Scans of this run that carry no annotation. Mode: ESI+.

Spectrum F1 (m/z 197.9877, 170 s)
77.9388,0.524
110.0951,0.274
116.9328,0.298
120.9479,0.371
122.9482,0.202
134.9433,0.331
135.9323,0.274
136.9762,0.242
138.9569,0.403
139.8303,0.105
156.9588,0.500
157.0067,0.314
158.9680,0.290
163.9626,0.355
169.0707,0.387
174.9707,1.000
175.9848,0.274
183.8369,0.040
192.9811,0.403

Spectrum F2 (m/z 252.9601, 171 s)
119.9499,0.174
120.9394,0.274
134.9398,0.219
138.9610,0.194
147.0305,0.234
154.9833,0.174
156.9768,0.174
167.0324,0.219
176.9022,0.239
184.9733,0.199
196.9104,0.244
198.9280,0.930
199.9169,0.209
200.9233,0.194
209.9323,0.214
216.9415,0.527
218.9309,0.234
220.9386,0.144
234.2109,0.249
234.9495,1.000
236.8929,0.184
236.9449,0.149
252.9578,0.189

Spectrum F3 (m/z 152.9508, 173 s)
94.9612,0.461
98.9784,0.450
116.9305,0.428
134.9386,0.439
152.9484,1.000

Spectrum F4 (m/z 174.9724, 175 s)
106.9870,0.314
108.9143,0.314
116.9307,0.350
116.9721,0.350
120.9482,0.343
122.9488,1.000
129.0670,0.285
133.9764,0.380
138.9516,0.671
139.9669,0.336
140.9566,0.628
146.9654,0.350
150.9514,0.314
155.9711,0.350
156.9601,0.555
157.0317,0.066
157.9509,0.299
158.9636,0.285
174.9727,0.876

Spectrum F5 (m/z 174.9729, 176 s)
52.9234,0.479
68.9032,0.511
83.0667,0.181
97.9535,0.128
118.9321,0.426
120.9526,0.351
122.9507,0.404
138.9545,1.000
140.9458,0.553
149.9408,0.277
152.9559,0.468
154.9413,0.192
154.9834,0.617
155.0230,0.351
156.9643,0.372
158.9630,0.426
166.9657,0.553
174.9712,0.596

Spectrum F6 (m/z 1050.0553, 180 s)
71.0809,0.423
126.0214,0.404
129.0515,1.000
131.0803,0.250
219.9163,0.087
274.9330,0.500
477.4670,0.539
484.1484,0.423
757.6938,0.058
815.5587,0.336
827.5955,0.183
888.2093,0.048
943.9742,0.346
946.6431,0.385
1005.9586,0.269
1006.9728,0.279
1016.1767,0.308

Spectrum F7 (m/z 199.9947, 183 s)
116.9281,0.433
120.0807,0.155
120.9521,0.917
122.9459,0.330
130.9526,0.217
138.9512,1.000
138.9890,0.443
140.9291,0.557
140.9645,0.340
142.9255,0.320
156.9564,0.845
158.9643,0.392
168.9593,0.330
173.9602,0.402
174.9713,0.959
175.9161,0.433
175.9715,0.474
176.9736,0.258
192.9727,0.485

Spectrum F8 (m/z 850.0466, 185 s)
285.9208,0.242
423.4026,0.048
616.7134,0.194
669.2282,0.282
706.9444,0.161
719.1465,0.105
722.1384,0.298
733.5915,0.250
747.9515,0.210
762.7640,0.226
807.3829,0.226
807.7901,0.347
807.9598,0.314
808.0065,1.000
809.0137,0.290
815.0866,0.177
817.3838,0.105

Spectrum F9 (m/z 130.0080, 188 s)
85.9629,0.851
116.9350,1.000

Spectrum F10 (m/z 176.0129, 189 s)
88.9839,0.323
92.9528,0.428
96.9927,0.286
101.9528,0.391
120.9571,0.361
122.9483,0.301
129.9595,0.308
132.0712,0.248
138.9611,0.556
139.1081,0.113
139.9506,0.278
156.9572,1.000
174.1102,0.286

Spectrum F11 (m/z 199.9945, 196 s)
110.0533,0.313
114.0327,0.284
116.9279,0.716
117.9508,0.321
120.9513,1.000
122.9482,0.813
132.9371,0.269
135.1144,0.328
138.9478,0.336
139.9527,0.254
140.9594,0.620
147.9321,0.276
150.9489,0.336
156.9583,0.612
157.9602,0.246
159.9960,0.045
166.9939,0.433
168.9672,0.269
174.9666,0.284
176.9790,0.299
177.9733,0.388
185.9138,0.306
194.9797,0.269

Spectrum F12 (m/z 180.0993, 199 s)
45.9521,0.939
97.9673,0.490
100.9323,0.796
115.0551,0.673
116.9328,0.775
121.0796,0.979
130.9437,0.816
134.9433,0.388
140.9529,0.653
142.9947,1.000
148.9603,0.959

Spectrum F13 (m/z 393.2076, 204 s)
96.1263,0.082
113.0424,0.590
120.0787,0.606
124.9894,0.721
135.0012,0.721
142.9971,0.803
149.0311,0.770
166.1156,0.475
167.1123,0.623
189.0615,0.410
193.0172,0.557
253.0931,0.656
255.8743,0.475
257.2292,0.459
265.0281,0.524
273.0817,0.885
280.2253,0.590
283.8452,0.459
292.9061,0.541
302.9506,0.524
305.0744,0.639
307.1637,0.574
314.8044,1.000
326.9107,0.852
349.0927,0.524
352.7913,0.082
375.2033,0.852
376.9208,0.164

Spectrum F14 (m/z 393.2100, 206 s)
62.9704,0.111
122.0319,0.253
137.0345,0.247
146.9920,0.032
149.0210,0.153
151.9434,0.063
169.8168,0.026
182.0777,0.163
193.0697,0.221
203.0458,0.105
205.1300,0.237
216.1196,0.232
217.0217,0.126
234.0983,0.168
255.0376,0.179
266.9528,0.153
275.1542,0.242
305.1159,0.184
309.1795,0.205
310.3494,0.200
313.1149,0.095
315.1079,0.174
319.8919,0.158
320.1589,0.184
320.3976,0.290
327.1589,0.253
334.2418,0.200
337.8721,0.126
352.8920,0.189
354.2280,0.147
358.0704,0.226
376.1752,0.168
393.2082,1.000

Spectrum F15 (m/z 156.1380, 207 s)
51.0182,0.574
102.0552,0.833
106.9561,0.611
109.0763,1.000
116.9274,0.519
120.9372,0.778
134.9410,0.704
152.9503,0.778

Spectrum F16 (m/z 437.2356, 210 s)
109.0701,0.218
162.0214,0.230
194.1137,0.075
211.0730,0.276
212.0428,0.161
241.8567,0.281
255.1934,0.132
267.0829,0.264
283.2251,0.218
283.9691,0.259
287.0125,0.224
298.0651,0.253
305.1264,0.230
305.1577,0.195
314.0878,0.167
316.3387,0.138
323.1216,0.241
324.8806,0.075
328.9794,0.207
335.0465,0.224
337.2724,0.052
340.9044,0.236
343.1017,0.144
344.9142,0.305
355.1727,0.236
356.8475,0.207
368.8652,0.155
378.8590,0.333
398.1663,0.075
398.8258,0.092
434.9890,0.167
435.1799,0.190
435.2298,0.167
437.2320,1.000

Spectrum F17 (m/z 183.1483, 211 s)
98.1151,0.289
98.9627,0.402
99.9690,0.351
101.9491,0.381
106.9604,0.247
111.0411,0.258
114.9506,0.557
115.0509,0.474
115.9729,0.516
116.9351,0.392
116.9718,0.423
120.9513,1.000
124.9724,0.546
126.9669,0.711
127.9728,0.433
128.0291,0.144
136.9740,0.454
138.9071,0.217
138.9509,0.505
152.9510,0.855
156.9755,0.495
158.9531,0.412
159.1238,0.299
174.9680,0.567
174.9850,0.392

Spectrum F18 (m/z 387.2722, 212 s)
91.0572,0.495
130.9756,0.458
144.1036,0.308
148.0799,0.477
152.0417,0.421
166.0002,0.243
169.0450,0.280
177.1977,0.047
179.1224,0.402
189.0862,0.458
205.1254,1.000
224.1395,0.402
227.0841,0.355
250.0595,0.365
250.1098,0.355
252.9127,0.308
253.0298,0.421
255.0632,0.308
275.0323,0.421
284.8487,0.187
284.8756,0.112
288.9311,0.140
294.9193,0.215
298.9008,0.355
308.8019,0.318
308.8929,0.140
314.8962,0.561
318.9034,0.206
337.1192,0.374
347.9075,0.187
352.8885,0.411
362.1497,0.448
377.3692,0.365
382.0075,0.206

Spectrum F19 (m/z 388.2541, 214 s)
59.9870,0.575
76.8777,0.298
120.0786,0.426
129.0998,0.468
138.9703,0.404
149.0190,0.606
150.0285,0.479
174.9172,0.458
177.1088,0.277
178.1185,0.394
186.0088,0.394
186.0984,0.468
187.1098,0.585
205.1308,1.000
209.1343,0.340
223.0649,0.500
249.1191,0.394
259.9815,0.330
266.0074,0.479
286.8674,0.468
293.9082,0.468
300.8789,0.351
304.8344,0.298
305.9891,0.415
307.1321,0.372
308.8436,0.266
312.8649,0.309
327.2201,0.351
328.9432,0.234
336.9033,0.319
341.2388,0.394
347.9072,0.436
352.2118,0.362
363.1310,0.468
367.1737,0.255
388.2486,0.330

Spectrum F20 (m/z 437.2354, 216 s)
116.9759,0.058
123.1138,0.080
138.0825,0.054
155.8393,0.082
180.8979,0.097
193.1333,0.071
195.1132,0.058
198.8871,0.067
205.1328,0.075
220.0935,0.058
226.1132,0.024
241.0928,0.075
242.0641,0.097
250.1411,0.067
253.9041,0.097
254.0437,0.075
265.9879,0.104
298.0670,0.086
300.8513,0.067
305.0221,0.026
310.7914,0.063
322.3135,0.069
338.4211,0.075
340.0597,0.082
368.8805,0.101
370.8670,0.039
375.2532,0.095
378.8667,0.073
394.0901,0.048
403.0180,0.043
404.1317,0.082
410.2508,0.058
432.0840,0.056
435.2339,0.060
435.2671,0.060
437.2346,1.000

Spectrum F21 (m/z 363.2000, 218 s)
114.9761,0.537
158.9931,0.537
159.2039,0.746
167.1019,0.552
184.0379,1.000
212.9188,0.791
222.9133,0.582
225.1296,0.582
233.9947,0.627
236.8929,0.597
252.1849,0.657
259.2182,0.597
261.7236,0.776
271.1247,0.835
273.1406,0.537
289.9431,0.731
291.1407,0.686
291.9019,0.522
298.8558,0.627
299.1896,0.477
302.8637,0.343
303.0681,0.567
303.1547,0.492
305.1610,0.373
305.9995,0.388
306.8252,0.463
317.0823,0.866
321.8312,0.075
326.1444,0.463
340.8417,0.209
344.9954,0.433
347.1428,0.448

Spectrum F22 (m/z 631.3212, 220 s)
157.0815,0.425
168.0758,0.300
179.8554,0.483
201.0822,0.358
217.0802,0.342
218.1132,1.000
271.1247,0.375
287.1458,0.542
288.1476,0.583
297.1654,0.467
299.1277,0.300
300.1405,0.275
315.1470,0.775
315.1855,0.408
318.1429,0.383
328.2000,0.558
369.1824,0.333
370.2079,0.367
387.1591,0.408
388.0877,0.283
411.2826,0.275
415.2156,0.333
436.8462,0.375
461.1310,0.317
473.8512,0.483
497.6682,0.367
500.7588,0.358
500.9503,0.367
524.2634,0.525
525.8779,0.392
526.2202,0.292
529.1966,0.375
539.0214,0.292
542.2747,0.275
613.3425,0.442
614.3215,0.283

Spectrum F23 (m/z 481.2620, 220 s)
150.0553,0.302
157.0965,0.140
206.0374,0.130
242.0269,0.191
272.1088,0.144
274.9561,0.186
294.8062,0.144
313.0444,0.228
322.8389,0.195
324.9773,0.158
339.0510,0.163
343.8946,0.209
373.2202,0.140
383.9077,0.102
387.3705,0.047
394.9518,0.102
405.9880,0.056
406.0722,0.084
417.1398,0.093
422.9073,0.112
423.0916,0.172
431.8066,0.107
437.1749,0.172
442.3084,0.051
466.7984,0.074
467.2415,0.121
473.6822,0.102
478.4242,0.093
479.1863,0.112
479.2430,0.102
481.2624,1.000

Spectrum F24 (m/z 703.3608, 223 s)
135.0544,0.147
195.1077,0.180
203.8579,0.221
213.1162,0.171
254.1358,0.212
265.0962,0.129
293.1582,0.258
310.1771,1.000
311.1788,0.493
312.1734,0.217
313.1820,0.166
317.9408,0.143
333.3983,0.161
352.2121,0.180
356.2238,0.124
382.2136,0.217
492.8364,0.189
505.3437,0.221
511.1047,0.147
528.7668,0.277
528.9545,0.203
536.2760,0.184
542.2102,0.166
556.2589,0.147
570.0595,0.217
574.7307,0.184
583.2983,0.147
608.2521,0.198
614.2947,0.189
615.1879,0.120
619.1285,0.171
620.7589,0.189
631.0709,0.313
632.3165,0.175
637.6979,0.157
701.3787,0.138

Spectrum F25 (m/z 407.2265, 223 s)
138.0288,0.129
160.1195,0.104
191.0040,0.151
202.1083,0.129
224.0828,0.098
227.0990,0.110
238.9745,0.132
249.9555,0.136
261.1109,0.117
266.0205,0.155
272.1320,0.076
275.8679,0.129
276.0894,0.016
292.8857,0.079
305.1508,0.164
312.7912,0.057
315.8434,0.114
321.1963,0.136
322.8356,0.085
328.8539,0.110
336.8743,0.060
340.8531,0.110
357.2425,0.148
358.3606,0.095
367.1663,0.132
386.8697,0.091
387.3826,0.104
405.1632,0.129
407.2249,1.000

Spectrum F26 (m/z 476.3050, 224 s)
103.0327,0.402
133.0853,1.000
134.0893,0.391
136.0995,0.228
149.1620,0.446
155.0726,0.478
167.1148,0.500
174.0077,0.446
174.9936,0.467
175.0989,0.478
183.1508,0.446
212.1413,0.511
221.9754,0.380
250.1034,0.359
263.9534,0.207
290.0687,0.576
293.0899,0.326
293.1308,0.348
346.8983,0.489
353.8236,0.511
354.8689,0.196
359.4124,0.391
364.8511,0.435
366.9793,0.326
368.8690,0.380
371.2236,0.250
381.0509,0.489
383.8221,0.630
397.8248,0.315
407.2122,0.370
421.8195,0.272
428.0103,0.370
449.0986,0.598
449.9384,0.457
473.3836,0.402
474.3584,0.293

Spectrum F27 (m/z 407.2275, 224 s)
140.9576,0.336
179.0184,0.259
184.9518,0.217
195.0715,0.315
212.9160,0.210
229.0737,0.238
237.9326,0.315
239.1129,0.357
252.8397,0.105
258.1172,0.224
260.1388,0.364
268.0987,0.406
290.0551,0.315
294.8303,0.371
298.8835,0.378
310.8265,0.259
332.1166,0.245
333.2529,0.140
337.8795,0.329
358.3643,0.273
368.8614,0.322
375.1992,0.273
381.0470,0.091
405.1345,0.231
405.1887,0.392
405.2186,0.231
407.2239,1.000

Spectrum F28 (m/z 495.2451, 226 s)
106.0627,0.852
160.0363,0.667
163.0693,0.667
173.0324,0.907
178.0450,0.722
184.0569,0.703
187.0826,0.796
210.0044,0.815
240.9784,1.000
241.8381,0.537
242.9381,0.982
257.0406,0.611
259.0997,0.870
263.1197,0.703
265.9781,0.555
271.1444,0.741
305.8603,1.000
314.0876,0.759
320.0694,0.667
326.1444,0.500
343.9759,0.833
356.8023,0.574
363.3054,0.500
366.8610,0.518
375.9165,0.537
384.3446,0.815
401.8481,0.630
405.3267,0.537
406.6862,1.000
419.8678,0.815
422.8215,0.611
423.8247,0.611
426.3360,0.982
437.2469,0.778
493.2117,0.518
493.2471,0.648

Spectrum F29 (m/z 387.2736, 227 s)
58.9587,0.442
89.9513,0.053
116.9822,0.389
124.9890,0.389
149.0209,0.453
157.9207,0.200
164.9196,0.326
179.1194,0.158
197.0499,0.474
205.1267,1.000
206.1401,0.347
206.1630,0.116
212.9216,0.495
217.0801,0.326
219.0611,0.295
227.0867,0.411
236.9019,0.358
238.1135,0.358
249.9112,0.326
256.9831,0.495
267.1770,0.463
276.1221,0.453
282.8665,0.526
300.8891,0.421
300.9616,0.484
309.2387,0.421
311.1597,0.326
328.1854,0.368
331.1667,0.505
342.2724,0.263
370.2078,0.221

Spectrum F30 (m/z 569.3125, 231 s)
187.1098,0.083
232.1080,0.069
240.0462,0.073
261.1573,0.094
275.1277,0.088
314.1053,0.092
341.6727,0.096
345.8721,0.075
385.0043,0.061
400.0388,0.053
402.8621,0.094
412.0903,0.079
412.2842,0.126
413.2709,0.065
415.0652,0.071
425.1943,0.071
427.9978,0.057
432.3569,0.079
432.8288,0.053
447.0552,0.055
449.7904,0.055
450.8759,0.075
454.9548,0.073
469.0113,0.106
475.1649,0.143
512.4956,0.090
516.8301,0.071
522.2603,0.083
531.0892,0.065
556.2444,0.069
559.9777,0.061
566.2922,0.088
567.3063,0.055
567.3394,0.071
567.4343,0.094
569.3147,1.000

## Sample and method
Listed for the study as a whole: Acropora, Porites
Mass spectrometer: maXis
Study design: Coral holobionts on remote reef islands were sampled along transects across the interface with competing algae or other corals. Samples A to E run from coral, through the interaction zone, into the competitor. The study tests how self versus non-self interactions change the coral metabolome.
This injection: transect sample: E; method: maXis qTOF positive mode; extract: 70% methanol; setting: Millennium island; material: coral or algae tissue disc
Project: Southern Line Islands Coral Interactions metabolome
